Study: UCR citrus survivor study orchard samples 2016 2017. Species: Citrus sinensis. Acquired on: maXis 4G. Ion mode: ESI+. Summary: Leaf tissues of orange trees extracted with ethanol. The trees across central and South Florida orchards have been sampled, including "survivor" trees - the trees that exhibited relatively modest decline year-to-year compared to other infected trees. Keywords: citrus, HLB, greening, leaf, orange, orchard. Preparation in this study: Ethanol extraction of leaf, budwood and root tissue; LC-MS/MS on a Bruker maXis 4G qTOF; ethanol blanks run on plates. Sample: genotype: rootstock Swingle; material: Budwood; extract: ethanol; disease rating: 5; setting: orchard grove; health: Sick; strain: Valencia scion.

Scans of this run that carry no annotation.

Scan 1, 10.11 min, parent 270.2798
peak 268.259 / 678
peak 251.064 / 642
peak 237.953 / 856
peak 230.873 / 642
peak 204.891 / 785
peak 191.177 / 749
peak 97.095 / 999
peak 80.945 / 856

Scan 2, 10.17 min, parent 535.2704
peak 535.269 / 999
peak 513.948 / 24
peak 509.270 / 22
peak 508.279 / 23
peak 508.160 / 22
peak 507.278 / 49
peak 506.251 / 50
peak 492.790 / 29
peak 477.928 / 26
peak 475.995 / 23
peak 469.075 / 23
peak 461.229 / 24
peak 448.496 / 31
peak 448.232 / 45
peak 447.210 / 121
peak 435.247 / 28
peak 434.246 / 69
peak 434.213 / 39
peak 433.213 / 30
peak 432.194 / 22
peak 429.331 / 23
peak 428.848 / 26
peak 419.217 / 91
peak 407.262 / 25
peak 406.206 / 25
peak 391.350 / 23
peak 373.085 / 24
peak 353.830 / 23
peak 341.783 / 31
peak 338.170 / 22
peak 288.148 / 22
peak 263.921 / 23
peak 262.067 / 35
peak 206.083 / 30
peak 196.073 / 24
peak 183.093 / 48

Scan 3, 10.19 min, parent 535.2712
peak 535.266 / 999
peak 525.337 / 22
peak 511.525 / 34
peak 494.472 / 27
peak 463.781 / 21
peak 463.211 / 21
peak 461.237 / 26
peak 460.236 / 26
peak 454.333 / 22
peak 449.799 / 24
peak 449.214 / 22
peak 447.231 / 29
peak 435.255 / 64
peak 434.231 / 27
peak 433.251 / 21
peak 433.191 / 74
peak 419.224 / 104
peak 418.371 / 27
peak 407.470 / 28
peak 405.216 / 28
peak 404.202 / 27
peak 403.199 / 25
peak 401.857 / 32
peak 400.864 / 27
peak 394.231 / 21
peak 388.171 / 28
peak 381.867 / 21
peak 375.008 / 31
peak 371.110 / 25
peak 355.082 / 23
peak 351.359 / 25
peak 350.829 / 26
peak 329.885 / 31
peak 264.090 / 31
peak 262.921 / 22
peak 234.104 / 22

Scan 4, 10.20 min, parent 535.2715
peak 535.270 / 999
peak 520.236 / 39
peak 516.242 / 43
peak 508.286 / 43
peak 507.279 / 84
peak 493.418 / 51
peak 493.237 / 39
peak 483.579 / 43
peak 448.273 / 41
peak 448.218 / 70
peak 447.221 / 88
peak 443.190 / 45
peak 441.182 / 43
peak 435.246 / 107
peak 433.214 / 80
peak 420.239 / 90
peak 419.230 / 113
peak 419.194 / 39
peak 416.850 / 43
peak 406.194 / 64
peak 405.209 / 45
peak 399.347 / 70
peak 375.090 / 57
peak 372.104 / 53
peak 359.844 / 47
peak 356.068 / 51
peak 330.737 / 37
peak 322.961 / 41
peak 299.068 / 39
peak 298.718 / 45
peak 288.982 / 59
peak 285.007 / 53
peak 262.922 / 88
peak 226.036 / 47
peak 225.027 / 47
peak 223.062 / 76

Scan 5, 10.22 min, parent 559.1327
peak 559.129 / 999
peak 556.296 / 51
peak 544.991 / 41
peak 538.045 / 36
peak 523.051 / 45
peak 516.198 / 39
peak 515.671 / 49
peak 515.172 / 51
peak 512.894 / 43
peak 512.718 / 58
peak 501.674 / 81
peak 499.726 / 43
peak 497.434 / 75
peak 493.786 / 36
peak 493.601 / 43
peak 492.237 / 41
peak 490.472 / 58
peak 470.435 / 73
peak 435.868 / 60
peak 419.861 / 39
peak 382.843 / 56
peak 377.856 / 75
peak 374.975 / 36
peak 373.092 / 41
peak 361.028 / 41
peak 339.231 / 39
peak 338.103 / 36
peak 325.030 / 58
peak 299.059 / 41
peak 293.027 / 39
peak 263.904 / 41
peak 220.875 / 45
peak 189.016 / 43
peak 180.995 / 43
peak 103.040 / 49
peak 90.977 / 56

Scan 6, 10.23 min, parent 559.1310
peak 559.130 / 999
peak 555.897 / 67
peak 552.164 / 52
peak 549.893 / 85
peak 546.897 / 55
peak 544.393 / 50
peak 520.379 / 75
peak 517.879 / 82
peak 514.052 / 75
peak 512.522 / 102
peak 509.994 / 55
peak 503.238 / 57
peak 472.559 / 50
peak 452.777 / 52
peak 445.007 / 62
peak 418.831 / 65
peak 418.094 / 50
peak 388.881 / 87
peak 378.782 / 62
peak 364.237 / 67
peak 357.055 / 80
peak 356.867 / 47
peak 336.923 / 67
peak 335.133 / 70
peak 328.985 / 55
peak 310.000 / 47
peak 302.879 / 50
peak 275.907 / 57
peak 274.975 / 62
peak 250.938 / 60
peak 230.932 / 55
peak 227.046 / 62
peak 170.907 / 52
peak 149.070 / 70
peak 124.896 / 50
peak 124.087 / 52

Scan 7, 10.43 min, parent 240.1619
peak 229.821 / 47
peak 229.154 / 81
peak 226.254 / 41
peak 226.151 / 780
peak 220.923 / 78
peak 217.865 / 97
peak 217.143 / 836
peak 217.112 / 56
peak 208.139 / 85
peak 208.121 / 75
peak 208.096 / 110
peak 200.091 / 69
peak 199.136 / 72
peak 198.223 / 66
peak 190.074 / 125
peak 189.056 / 69
peak 175.890 / 94
peak 172.030 / 72
peak 167.022 / 999
peak 166.987 / 100
peak 149.012 / 767
peak 148.978 / 41
peak 142.162 / 60
peak 130.996 / 329
peak 123.116 / 160
peak 95.088 / 182
peak 86.974 / 60
peak 83.085 / 94

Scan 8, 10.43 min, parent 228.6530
peak 226.130 / 195
peak 218.950 / 150
peak 215.066 / 177
peak 213.058 / 530
peak 201.054 / 362
peak 192.917 / 292
peak 189.997 / 159
peak 187.041 / 345
peak 186.977 / 186
peak 184.087 / 274
peak 176.040 / 195
peak 175.040 / 999
peak 174.971 / 301
peak 165.068 / 97
peak 163.992 / 212
peak 159.041 / 530
peak 149.013 / 115
peak 141.956 / 195
peak 139.975 / 195
peak 121.026 / 195
peak 119.984 / 230

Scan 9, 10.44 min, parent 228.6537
peak 227.123 / 268
peak 227.074 / 305
peak 214.058 / 463
peak 213.055 / 670
peak 211.077 / 244
peak 208.138 / 317
peak 198.106 / 207
peak 187.074 / 219
peak 181.948 / 268
peak 175.995 / 146
peak 175.040 / 999
peak 171.056 / 256
peak 168.088 / 292
peak 163.959 / 231
peak 163.941 / 231
peak 161.093 / 231
peak 160.938 / 207
peak 158.934 / 158
peak 156.025 / 451
peak 147.047 / 682
peak 146.954 / 341
peak 146.101 / 292
peak 145.101 / 207
peak 142.992 / 244
peak 141.074 / 268
peak 132.052 / 171
peak 123.945 / 219
peak 118.980 / 207

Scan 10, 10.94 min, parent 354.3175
peak 354.318 / 999
peak 349.062 / 77
peak 342.806 / 43
peak 341.195 / 47
peak 332.311 / 193
peak 331.302 / 819
peak 318.144 / 97
peak 308.923 / 70
peak 272.861 / 63
peak 216.871 / 60
peak 206.990 / 93
peak 184.986 / 73
peak 182.203 / 53
peak 159.022 / 47
peak 132.958 / 43
peak 129.055 / 80
peak 99.063 / 83
peak 95.085 / 90
peak 93.033 / 57

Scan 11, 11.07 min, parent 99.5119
peak 99.508 / 329
peak 97.010 / 710
peak 88.006 / 999

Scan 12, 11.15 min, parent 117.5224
peak 76.930 / 999
peak 74.933 / 799

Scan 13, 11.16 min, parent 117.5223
peak 113.003 / 761
peak 104.937 / 523
peak 94.945 / 999
peak 75.943 / 571

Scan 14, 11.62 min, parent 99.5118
peak 97.033 / 295
peak 97.009 / 999
peak 88.004 / 156
peak 79.020 / 150

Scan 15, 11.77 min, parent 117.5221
peak 104.938 / 454
peak 94.938 / 436
peak 76.930 / 999

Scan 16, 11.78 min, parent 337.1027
peak 337.101 / 999
peak 327.107 / 76
peak 298.862 / 112
peak 294.863 / 123
peak 279.241 / 141
peak 210.135 / 76
peak 200.861 / 118
peak 189.006 / 94
peak 171.875 / 82
peak 171.011 / 71
peak 162.905 / 141
peak 116.983 / 141
peak 98.987 / 165
peak 97.102 / 88

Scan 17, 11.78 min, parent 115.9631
peak 115.963 / 999
peak 74.937 / 287

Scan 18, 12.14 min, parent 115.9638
peak 115.964 / 999
peak 74.936 / 269

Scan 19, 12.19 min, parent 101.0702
peak 101.069 / 999
peak 98.009 / 125

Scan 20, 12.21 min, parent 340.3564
peak 340.359 / 999
peak 338.343 / 202
peak 308.899 / 114
peak 297.343 / 88
peak 296.325 / 57
peak 284.052 / 79
peak 281.164 / 97
peak 281.074 / 75
peak 280.125 / 79
peak 252.873 / 48
peak 245.877 / 119
peak 228.232 / 114
peak 225.088 / 53
peak 214.219 / 97
peak 208.912 / 132
peak 200.863 / 88
peak 184.888 / 269
peak 182.867 / 84
peak 163.075 / 79
peak 150.054 / 79
peak 145.012 / 70
peak 111.117 / 110
peak 102.091 / 79
peak 81.083 / 79
peak 81.004 / 92
peak 80.874 / 57

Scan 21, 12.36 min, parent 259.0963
peak 259.093 / 999
peak 254.893 / 119
peak 253.898 / 72
peak 244.070 / 194
peak 243.069 / 228
peak 243.036 / 116
peak 235.020 / 58
peak 232.078 / 75
peak 231.889 / 82
peak 231.075 / 68
peak 229.089 / 78
peak 229.046 / 314
peak 228.078 / 58
peak 226.065 / 109
peak 220.925 / 58
peak 217.897 / 61
peak 217.080 / 82
peak 217.049 / 41
peak 209.899 / 65
peak 206.054 / 44
peak 201.056 / 72
peak 194.870 / 68
peak 192.146 / 123
peak 190.056 / 78
peak 189.054 / 102
peak 185.098 / 68
peak 171.082 / 92
peak 160.088 / 65
peak 149.929 / 157
peak 149.063 / 65
peak 140.893 / 61
peak 135.965 / 75
peak 132.959 / 65
peak 90.977 / 147
peak 85.065 / 123

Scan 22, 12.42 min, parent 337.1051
peak 337.101 / 999
peak 335.182 / 115
peak 335.146 / 120
peak 325.243 / 153
peak 301.215 / 76
peak 282.134 / 91
peak 276.872 / 53
peak 268.907 / 72
peak 256.913 / 115
peak 139.054 / 105
peak 122.868 / 62

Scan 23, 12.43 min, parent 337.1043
peak 337.102 / 999
peak 335.144 / 90
peak 311.881 / 70
peak 308.887 / 115
peak 306.879 / 95
peak 305.171 / 107
peak 296.988 / 103
peak 294.828 / 86
peak 293.909 / 58
peak 265.087 / 103
peak 167.069 / 82
peak 122.031 / 53
peak 120.873 / 49

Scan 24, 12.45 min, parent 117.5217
peak 114.958 / 999
peak 94.945 / 925

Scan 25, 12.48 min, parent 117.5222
peak 115.960 / 863
peak 76.932 / 999

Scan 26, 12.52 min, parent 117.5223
peak 115.958 / 908
peak 104.938 / 999
peak 97.009 / 908
peak 88.001 / 954
peak 76.929 / 590

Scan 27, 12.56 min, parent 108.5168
peak 108.520 / 806
peak 98.504 / 999

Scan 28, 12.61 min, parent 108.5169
peak 92.049 / 999

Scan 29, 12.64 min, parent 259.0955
peak 259.093 / 999
peak 252.916 / 50
peak 245.084 / 52
peak 244.064 / 55
peak 243.062 / 127
peak 235.899 / 55
peak 229.048 / 201
peak 228.071 / 50
peak 217.042 / 61
peak 215.104 / 50
peak 214.973 / 44
peak 205.087 / 94
peak 205.053 / 149
peak 203.872 / 55
peak 202.061 / 55
peak 201.055 / 113
peak 201.019 / 75
peak 190.058 / 58
peak 190.031 / 77
peak 189.054 / 108
peak 182.071 / 39
peak 171.080 / 77
peak 131.060 / 86
peak 98.105 / 58
peak 90.977 / 69

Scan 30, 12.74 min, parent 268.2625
peak 268.265 / 999
peak 253.140 / 75
peak 227.256 / 144
peak 226.254 / 119
peak 221.002 / 104
peak 173.105 / 114
peak 165.060 / 99
peak 157.158 / 119
peak 101.069 / 99
peak 85.103 / 139

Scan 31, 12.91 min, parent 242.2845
peak 235.874 / 583
peak 233.904 / 749
peak 225.110 / 444
peak 225.047 / 999
peak 224.102 / 693
peak 200.965 / 555
peak 200.042 / 666
peak 191.167 / 610
peak 189.054 / 583
peak 187.031 / 999
peak 184.881 / 305
peak 160.910 / 832
peak 155.086 / 583
peak 148.086 / 943
peak 147.061 / 527
peak 135.090 / 500
peak 133.975 / 500
peak 107.966 / 500
peak 98.026 / 943

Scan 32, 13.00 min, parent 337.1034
peak 299.155 / 420
peak 298.268 / 631
peak 297.099 / 447
peak 289.252 / 473
peak 277.071 / 368
peak 270.981 / 683
peak 270.902 / 999
peak 253.907 / 447
peak 243.844 / 552
peak 190.904 / 894
peak 98.961 / 631
peak 82.945 / 605

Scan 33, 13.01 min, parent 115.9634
peak 115.962 / 999
peak 74.936 / 74

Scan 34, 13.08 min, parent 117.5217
peak 107.021 / 999
peak 94.944 / 617
peak 76.931 / 323

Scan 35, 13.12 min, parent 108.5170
peak 108.518 / 999
peak 88.004 / 891

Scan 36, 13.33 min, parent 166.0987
peak 164.108 / 176
peak 148.083 / 428
peak 147.093 / 593
peak 126.104 / 263
peak 125.078 / 428
peak 124.086 / 999
peak 121.040 / 198
peak 86.041 / 176
peak 80.940 / 209

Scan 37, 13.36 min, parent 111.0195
peak 111.017 / 129
peak 109.017 / 361
peak 107.008 / 67
peak 106.014 / 618
peak 103.943 / 42
peak 101.010 / 147
peak 100.012 / 91
peak 98.008 / 134
peak 97.009 / 999
peak 93.000 / 47
peak 91.012 / 76
peak 89.003 / 56
peak 88.004 / 120

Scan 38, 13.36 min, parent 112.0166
peak 112.020 / 56
peak 110.017 / 115
peak 109.014 / 99
peak 108.012 / 158
peak 107.013 / 216
peak 106.071 / 41
peak 106.016 / 567
peak 102.953 / 45
peak 100.016 / 106
peak 98.006 / 214
peak 97.009 / 999
peak 93.912 / 61
peak 90.001 / 60
peak 89.001 / 125
peak 88.035 / 78
peak 88.003 / 177
peak 80.000 / 52

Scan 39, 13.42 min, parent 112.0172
peak 110.015 / 252
peak 109.018 / 266
peak 106.014 / 999
peak 101.009 / 270
peak 100.013 / 338
peak 98.007 / 441
peak 97.008 / 801
peak 90.001 / 130
peak 89.002 / 288
peak 88.004 / 679

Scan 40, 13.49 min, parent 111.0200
peak 111.021 / 147
peak 109.022 / 180
peak 107.874 / 64
peak 107.015 / 75
peak 106.014 / 389
peak 100.012 / 88
peak 97.009 / 999
peak 96.985 / 62
peak 96.910 / 72
peak 88.004 / 368
